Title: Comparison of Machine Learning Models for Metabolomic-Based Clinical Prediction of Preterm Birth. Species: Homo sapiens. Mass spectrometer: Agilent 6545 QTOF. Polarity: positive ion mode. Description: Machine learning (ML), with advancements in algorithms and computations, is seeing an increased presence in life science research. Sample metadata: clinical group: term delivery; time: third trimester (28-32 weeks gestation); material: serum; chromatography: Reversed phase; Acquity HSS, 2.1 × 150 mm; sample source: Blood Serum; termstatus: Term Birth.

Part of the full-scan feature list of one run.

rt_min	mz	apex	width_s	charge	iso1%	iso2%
0.82	300.894	9.0e2	2	-	-	-
0.82	368.881	8.6e2	2	-	-	-
0.82	436.869	8.5e2	2	-	-	-
0.82	640.829	7.3e2	1	-	-	-
0.82	504.855	7.3e2	2	-	-	-
0.82	572.843	7.2e2	1	-	-	-
0.82	378.899	6.8e2	3	-	-	-
0.82	232.907	6.6e2	1	-	-	-
0.82	708.817	6.3e2	1	-	-	-
0.82	776.803	5.7e2	1	-	-	-
0.84	258.110	2.9e3	4	-	-	-
0.84	420.884	2.8e3	1	-	-	-
0.84	352.896	2.7e3	1	-	-	-
0.84	488.871	1.8e3	1	-	-	-
0.84	284.909	1.0e3	1	-	-	-
0.84	218.920	4.2e3	1	-	-	-
0.84	221.018	2.8e3	3	-	-	-
0.84	484.053	2.4e3	2	-	-	-
0.84	552.040	9.3e2	2	-	-	-
0.84	342.868	7.6e2	1	-	-	-
0.84	232.896	7.3e2	1	-	-	-
0.85	400.826	5.7e2	2	-	-	-
0.85	206.894	1.4e3	4	-	-	-
0.85	673.169	8.6e2	1	-	-	-
0.85	364.053	6.4e2	3	-	-	-
0.85	274.881	5.7e2	3	-	-	-
0.86	208.891	8.8e2	4	-	-	-
0.86	553.167	6.9e2	2	-	-	-
0.89	981.079	7.6e2	4	-	-	-
0.90	60.080	7.5e2	4	-	-	-
0.90	152.022	8.5e2	2	-	-	-
0.90	249.107	6.8e2	2	-	-	-
0.91	219.027	9.2e2	4	-	-	-
0.92	374.734	8.4e2	4	-	-	-
0.92	432.692	7.4e2	4	-	-	-
0.93	256.820	2.3e3	5	-	-	-
0.93	82.944	9.5e2	7	-	-	-
0.93	372.737	9.4e2	4	-	-	-
0.93	312.781	6.6e2	5	-	-	-
0.93	80.947	3.3e3	6	-	-	-
0.93	258.817	9.8e2	5	-	-	-
0.93	430.695	7.6e2	4	-	-	-
0.93	316.775	7.3e2	4	-	-	-
0.93	96.922	7.2e2	6	-	-	-
0.93	230.953	6.0e2	3	-	-	-
0.93	490.651	5.6e2	3	-	-	-
0.94	182.058	4.4e3	3	-	-	-
0.94	254.823	1.8e3	5	-	-	-
0.94	196.865	1.5e3	5	-	-	-
0.94	198.862	1.3e3	5	-	-	-
0.94	314.778	1.1e3	4	-	-	-
0.94	309.178	1.7e3	3	-	-	-
0.95	279.142	8.7e2	3	-	-	-
0.95	228.171	6.2e2	5	-	-	-
0.95	214.141	1.6e3	3	-	-	-
0.96	113.107	4.6e3	3	-	-	-
0.96	332.167	3.0e3	7	1	14	-
0.96	345.274	1.3e3	5	1	19	-
0.97	143.117	1.7e3	6	-	-	-
0.97	276.216	1.6e3	6	1	21	-
0.97	383.115	1.1e3	8	-	-	-
0.97	134.118	1.0e3	8	-	-	-
0.97	191.040	9.4e2	8	-	-	-
0.97	123.092	7.4e2	6	-	-	-
0.97	455.963	6.7e2	7	-	-	-
0.97	174.149	2.3e3	7	-	-	-
0.97	169.058	1.3e3	10	-	-	-
0.97	301.248	7.7e2	6	-	-	-
0.97	215.175	7.5e2	7	-	-	-
0.97	318.969	6.9e2	8	-	-	-
0.98	396.008	1.4e3	6	-	-	-
0.98	102.091	1.3e3	8	-	-	-
0.98	302.129	1.3e3	9	-	-	-
0.98	305.207	1.1e3	7	-	-	-
0.98	162.050	9.8e2	6	-	-	-
0.98	398.005	9.0e2	7	-	-	-
0.98	270.957	6.6e2	6	-	-	-
0.98	218.174	6.4e2	8	-	-	-
0.98	227.125	3.3e3	9	-	-	-
0.98	204.186	1.3e3	7	-	-	-
0.98	154.058	7.0e2	9	-	-	-
0.98	453.966	6.3e2	7	-	-	-
0.99	340.046	2.2e3	7	-	-	-
0.99	261.011	7.3e2	8	-	-	-
0.99	257.160	2.5e3	7	-	-	-
0.99	180.101	8.0e2	6	-	-	-
0.99	174.123	7.9e2	6	-	-	-
0.99	537.193	7.9e2	5	-	-	-
1.00	174.014	1.4e3	5	-	-	-
1.00	204.056	1.0e3	17	-	-	-
1.00	102.127	1.2e3	7	-	-	-
1.01	275.171	1.7e3	8	-	-	-
1.01	287.196	3.5e3	7	1	14	-
1.01	175.119	1.3e3	18	-	-	-
1.02	160.097	3.0e3	11	-	-	-
1.02	141.069	8.4e2	11	-	-	-
1.02	164.117	7.9e2	9	-	-	-
1.02	176.128	6.3e2	6	-	-	-
1.03	173.092	3.4e3	7	-	-	-
1.03	182.080	2.3e3	10	-	-	-
1.03	159.157	2.1e3	8	-	-	-
1.03	241.154	2.1e3	7	-	-	-
1.03	213.123	1.6e3	8	-	-	-
1.03	138.053	1.5e3	13	-	-	-
1.03	158.118	9.5e2	8	-	-	-
1.03	215.139	6.8e2	9	-	-	-
1.03	262.128	6.6e2	6	-	-	-
1.03	186.149	5.7e2	6	-	-	-
1.03	169.035	1.7e3	7	-	-	-
1.03	214.071	1.5e3	7	-	-	-
1.03	231.084	1.3e3	11	-	-	-
1.03	142.047	6.2e2	7	-	-	-
1.03	159.028	5.9e2	9	-	-	-
1.04	186.087	2.4e3	8	-	-	-
1.04	152.068	1.8e3	11	-	-	-
1.04	199.117	1.3e3	5	-	-	-
1.04	188.128	1.2e3	9	-	-	-
1.04	263.109	1.1e3	7	-	-	-
1.04	208.069	8.3e2	10	-	-	-
1.04	128.070	6.8e2	9	-	-	-
1.04	208.095	6.5e2	8	-	-	-
1.04	233.063	2.4e3	18	-	-	-
1.04	203.141	1.8e3	8	-	-	-
1.04	186.112	1.5e3	8	-	-	-
1.04	202.108	1.1e3	9	-	-	-
1.04	198.074	1.0e3	12	-	-	-
1.04	146.081	9.4e2	11	-	-	-
1.04	168.089	6.0e2	10	-	-	-
1.05	150.058	2.1e3	9	-	-	-
1.05	168.063	1.1e3	11	-	-	-
1.05	205.048	1.0e3	7	-	-	-
1.05	191.078	8.2e2	9	-	-	-
1.05	224.089	7.1e2	9	-	-	-
1.05	170.080	6.8e2	9	-	-	-
1.06	229.119	1.1e3	9	-	-	-
1.07	130.050	4.6e3	11	-	-	-
1.07	245.099	2.6e3	13	-	-	-
1.07	133.079	9.6e2	10	-	-	-
1.08	148.097	1.1e3	10	-	-	-
1.08	127.047	1.3e3	12	-	-	-
1.08	175.048	7.8e2	10	-	-	-
1.09	70.065	8.6e2	9	-	-	-
1.10	133.105	1.1e3	10	-	-	-
1.10	120.065	1.2e3	16	-	-	-
1.11	86.096	2.8e3	9	1	10	-
1.13	154.047	2.5e3	8	-	-	-
1.13	90.091	1.7e3	12	-	-	-
1.13	147.076	1.6e3	15	-	-	-
1.15	229.067	3.0e3	9	1	10	-
1.16	153.066	7.3e2	10	-	-	-
1.16	168.076	6.8e2	8	-	-	-
1.16	294.154	6.1e2	10	-	-	-
1.16	224.936	6.7e2	7	-	-	-
1.18	223.049	9.2e2	9	-	-	-
1.18	202.060	5.8e2	7	-	-	-
1.19	131.929	8.4e2	8	-	-	-
1.19	238.013	2.2e3	7	-	-	-
1.19	209.059	1.9e3	6	-	-	-
1.20	103.023	2.5e3	6	-	-	-
1.20	114.025	1.0e3	6	-	-	-
1.20	194.556	8.7e2	7	-	-	-
1.21	156.036	1.4e3	7	-	-	-
1.22	113.963	2.7e3	5	-	-	-
1.22	158.044	2.6e3	4	-	-	-
1.22	75.010	9.4e2	5	-	-	-
1.22	182.951	8.5e2	7	-	-	-
1.22	188.000	8.0e2	6	-	-	-
1.22	136.048	2.0e3	2	-	-	-
1.22	66.004	1.8e3	4	-	-	-
1.22	215.069	1.7e3	3	-	-	-
1.22	191.052	1.6e3	4	-	-	-
1.22	104.039	1.2e3	5	-	-	-
1.23	269.054	3.8e3	4	-	-	-
1.23	86.517	3.1e3	4	-	-	-
1.23	112.530	2.7e3	6	-	-	-
1.23	94.504	1.8e3	5	-	-	-
1.23	120.014	8.4e2	6	-	-	-
1.23	81.009	8.0e2	6	-	-	-
1.23	85.498	6.2e2	6	-	-	-
1.23	94.018	6.0e2	7	-	-	-
1.24	192.979	2.2e3	5	-	-	-
1.24	204.159	8.2e2	9	-	-	-
1.24	205.047	8.2e2	2	-	-	-
1.25	135.003	4.5e3	10	-	-	-
1.25	229.118	1.5e3	4	-	-	-
1.25	149.046	1.3e3	2	-	-	-
1.25	196.042	1.1e3	7	-	-	-
1.25	325.110	6.4e2	5	-	-	-
1.25	162.050	5.8e2	2	-	-	-
1.25	167.090	1.1e3	6	-	-	-
1.26	263.109	4.5e3	8	1	9	-
1.26	284.169	4.3e3	2	1	12	-
1.26	302.120	2.8e3	4	1	16	-
1.26	203.138	2.5e3	5	-	-	-
1.26	216.098	1.8e3	3	-	-	-
1.26	146.117	1.1e3	3	-	-	-
1.26	351.276	7.8e2	4	-	-	-
1.26	201.123	6.9e2	3	-	-	-
1.26	170.080	6.7e2	5	-	-	-
1.26	203.107	6.0e2	4	-	-	-
1.26	224.089	5.9e2	8	-	-	-
1.26	199.117	3.0e3	4	-	-	-
1.26	148.097	2.8e3	4	-	-	-
1.26	153.065	2.4e3	5	-	-	-
1.26	153.040	2.0e3	4	-	-	-
1.26	128.070	1.6e3	4	-	-	-
1.26	152.031	1.5e3	4	-	-	-
1.26	143.117	1.4e3	4	-	-	-
1.26	293.170	1.3e3	2	-	-	-
1.26	348.164	1.3e3	3	-	-	-
1.26	254.124	1.3e3	3	-	-	-
1.26	266.159	1.2e3	3	-	-	-
1.26	388.229	1.0e3	3	-	-	-
1.26	287.650	9.1e2	4	2	42	-
1.26	247.078	9.1e2	8	-	-	-
1.26	187.109	8.9e2	3	-	-	-
1.26	156.101	8.7e2	4	-	-	-
1.26	84.044	6.9e2	4	-	-	-
1.26	172.096	6.5e2	5	-	-	-
1.26	310.145	5.7e2	4	-	-	-
1.26	204.135	5.6e2	3	-	-	-
1.27	215.175	3.5e3	4	-	-	-
1.27	318.118	3.0e3	2	1	16	-
1.27	204.063	2.9e3	4	1	22	-
1.27	208.154	2.6e3	4	-	-	-
1.27	186.112	2.5e3	4	-	-	-
1.27	220.118	2.4e3	4	1	11	-
1.27	344.133	2.2e3	3	1	17	-
1.27	218.174	2.0e3	4	-	-	-
1.27	395.302	1.9e3	3	1	18	30
1.27	328.222	1.6e3	4	-	-	-
1.27	218.108	1.5e3	3	-	-	-
1.27	215.139	1.5e3	5	-	-	-
1.27	267.058	1.3e3	4	-	-	-
1.27	134.117	1.3e3	5	-	-	-
1.27	236.998	1.1e3	5	-	-	-
1.27	312.110	1.0e3	3	-	-	-
1.27	191.017	9.9e2	3	-	-	-
1.27	126.066	8.8e2	4	-	-	-
1.27	216.122	8.8e2	3	-	-	-
1.27	172.133	8.8e2	6	-	-	-
1.27	110.059	8.2e2	5	-	-	-
1.27	439.328	8.2e2	3	-	-	-
1.27	318.079	7.9e2	3	-	-	-
1.27	244.125	7.7e2	4	-	-	-
1.27	311.195	7.3e2	5	-	-	-
1.27	293.242	7.0e2	3	-	-	-
1.27	56.049	6.8e2	5	-	-	-
1.27	170.118	6.7e2	5	-	-	-
1.27	172.169	6.6e2	4	-	-	-
1.27	196.095	6.4e2	6	-	-	-
1.27	227.139	6.3e2	4	-	-	-
1.27	103.054	6.3e2	3	-	-	-
1.27	286.095	6.0e2	2	-	-	-
1.27	194.619	5.8e2	4	-	-	-
1.27	200.101	5.7e2	2	-	-	-
1.27	185.164	5.7e2	5	-	-	-
1.27	157.097	5.7e2	5	-	-	-
1.27	160.107	3.7e3	6	-	-	-
1.27	198.112	3.3e3	6	-	-	-
1.27	184.096	3.3e3	5	-	-	-
1.27	104.053	3.1e3	4	-	-	-
1.27	186.149	2.8e3	5	-	-	-
1.27	190.107	2.5e3	4	-	-	-
1.27	180.101	1.8e3	4	-	-	-
1.27	176.091	1.6e3	3	-	-	-
1.27	125.071	1.6e3	5	-	-	-
1.27	241.154	1.6e3	8	-	-	-
1.27	217.068	1.4e3	10	-	-	-
1.27	303.226	1.1e3	3	-	-	-
1.27	200.164	1.1e3	4	-	-	-
1.27	219.097	9.7e2	3	-	-	-
1.27	337.146	9.4e2	8	-	-	-
1.27	357.165	7.9e2	3	-	-	-
1.27	282.119	6.2e2	4	-	-	-
1.28	188.128	4.4e3	5	-	-	-
1.28	102.091	3.1e3	4	-	-	-
1.28	100.075	1.5e3	5	-	-	-
1.28	299.029	1.3e3	6	-	-	-
1.28	198.148	8.5e2	5	-	-	-
1.28	212.999	8.4e2	5	-	-	-
1.28	226.107	7.0e2	4	-	-	-
1.28	210.111	6.8e2	9	-	-	-
1.28	89.070	6.8e2	4	-	-	-
1.28	326.243	6.7e2	5	-	-	-
1.28	260.043	6.0e2	5	-	-	-
1.28	124.086	5.8e2	6	-	-	-
1.29	226.045	9.8e2	7	-	-	-
1.29	233.099	9.5e2	8	-	-	-
1.29	342.041	6.3e2	5	-	-	-
1.29	276.143	4.2e3	5	1	11	-
1.29	316.135	1.3e3	7	-	-	-
1.29	124.076	1.1e3	4	-	-	-
1.29	232.087	6.3e2	8	-	-	-
1.30	150.018	1.6e3	7	-	-	-
1.30	138.091	1.1e3	6	-	-	-
1.30	172.040	1.0e3	7	-	-	-
1.30	214.069	9.7e2	10	-	-	-
1.30	176.549	8.3e2	7	-	-	-
1.30	143.032	7.1e2	8	-	-	-
1.30	184.058	6.8e2	8	-	-	-
1.30	174.993	6.6e2	7	-	-	-
1.30	219.084	6.1e2	7	-	-	-
1.30	168.063	2.0e3	7	-	-	-
1.30	221.033	2.0e3	8	-	-	-
1.30	313.080	1.1e3	9	-	-	-
1.30	391.075	8.7e2	7	-	-	-
1.30	209.089	6.5e2	7	-	-	-
1.30	284.099	5.8e2	15	-	-	-
1.31	337.041	1.8e3	11	-	-	-
1.31	261.094	1.2e3	9	-	-	-
1.32	244.994	2.1e3	5	-	-	-
1.32	269.185	1.4e3	7	-	-	-
1.32	157.142	1.5e3	9	-	-	-
1.34	298.184	7.1e2	5	-	-	-
1.35	159.063	8.4e2	8	-	-	-
1.37	376.087	6.3e2	6	-	-	-
1.37	69.069	8.4e2	7	-	-	-
1.39	140.040	1.2e3	15	-	-	-
1.39	94.017	6.9e2	10	-	-	-
1.39	200.090	6.1e2	11	-	-	-
1.39	154.047	3.9e3	14	1	6	-
1.39	154.084	1.8e3	7	-	-	-
1.39	115.075	8.0e2	8	-	-	-
1.41	262.095	1.1e3	6	-	-	-
1.41	176.066	2.4e3	7	-	-	-
1.41	174.017	7.4e2	13	-	-	-
1.42	217.104	1.3e3	9	-	-	-
1.42	259.025	1.2e3	14	-	-	-
1.42	238.013	9.1e2	14	-	-	-
1.43	136.048	8.6e2	9	-	-	-
1.44	66.004	2.2e3	11	-	-	-
1.46	75.010	1.3e3	11	-	-	-
1.46	158.051	9.6e2	6	-	-	-
1.47	94.504	1.6e3	11	-	-	-
1.47	158.963	3.1e3	13	-	-	-
1.47	133.535	6.6e2	4	-	-	-
1.48	269.054	2.4e3	11	-	-	-
1.48	117.054	1.6e3	5	-	-	-
1.48	81.520	1.1e3	9	-	-	-
1.48	188.000	9.6e2	8	-	-	-
1.48	219.017	9.0e2	5	-	-	-
1.48	112.530	1.5e3	14	-	-	-
1.48	311.064	1.1e3	4	-	-	-
1.48	223.048	7.2e2	7	-	-	-
1.49	240.084	3.5e3	5	1	8	-
1.49	131.001	1.8e3	9	-	-	-
1.49	199.058	1.4e3	13	-	-	-
1.49	211.069	1.1e3	5	-	-	-
1.49	201.073	7.7e2	14	-	-	-
1.49	146.118	6.9e2	5	-	-	-
1.49	226.068	5.9e2	7	-	-	-
1.50	140.068	3.5e3	10	-	-	-
1.50	228.084	1.4e3	5	-	-	-
1.50	249.028	1.1e3	5	-	-	-
1.50	269.087	8.7e2	9	-	-	-
1.50	162.998	7.9e2	5	-	-	-
1.50	85.498	5.9e2	15	-	-	-
1.51	143.118	4.4e3	5	1	8	-
1.51	215.089	1.6e3	5	-	-	-
1.51	186.149	8.1e2	6	-	-	-
1.51	224.127	6.3e2	6	-	-	-
1.52	176.029	8.3e2	6	-	-	-
1.52	312.111	8.1e2	4	-	-	-
1.53	250.105	5.7e2	5	-	-	-
1.55	282.190	1.6e3	4	-	-	-
1.55	366.142	6.3e2	7	-	-	-
1.56	307.043	8.2e2	4	-	-	-
1.56	232.026	7.7e2	7	-	-	-
1.56	175.119	6.2e2	7	-	-	-
1.56	216.055	1.4e3	7	-	-	-
1.56	229.067	1.3e3	25	-	-	-
1.56	301.143	7.4e2	4	-	-	-
1.57	203.053	2.5e3	16	-	-	-
1.57	393.190	1.8e3	5	1	17	-
1.57	432.237	1.2e3	4	-	-	-
1.57	329.142	1.0e3	4	-	-	-
1.57	217.154	9.2e2	5	-	-	-
1.57	365.141	9.1e2	10	-	-	-
1.57	312.119	8.3e2	5	-	-	-
1.57	454.218	6.7e2	5	-	-	-
1.57	285.178	2.1e3	4	-	-	-
1.58	262.096	2.8e3	7	-	-	-
1.58	354.142	9.0e2	9	-	-	-
1.58	155.082	1.4e3	6	-	-	-
1.58	163.048	6.4e2	7	-	-	-
1.59	128.070	1.1e3	11	-	-	-
1.61	108.042	3.8e3	7	-	-	-
1.62	98.060	2.3e3	5	-	-	-
1.62	190.107	1.1e3	6	-	-	-
1.63	176.051	9.6e2	5	-	-	-
1.64	138.053	2.1e3	6	-	-	-
1.65	182.080	3.7e3	6	-	-	-
1.66	242.100	6.6e2	11	-	-	-
1.67	327.095	1.1e3	11	-	-	-
1.68	94.504	1.6e3	30	-	-	-
1.68	238.115	5.9e2	5	-	-	-
1.69	150.052	3.3e3	10	-	-	-
1.69	251.136	2.0e3	6	-	-	-
1.69	189.012	1.8e3	10	-	-	-
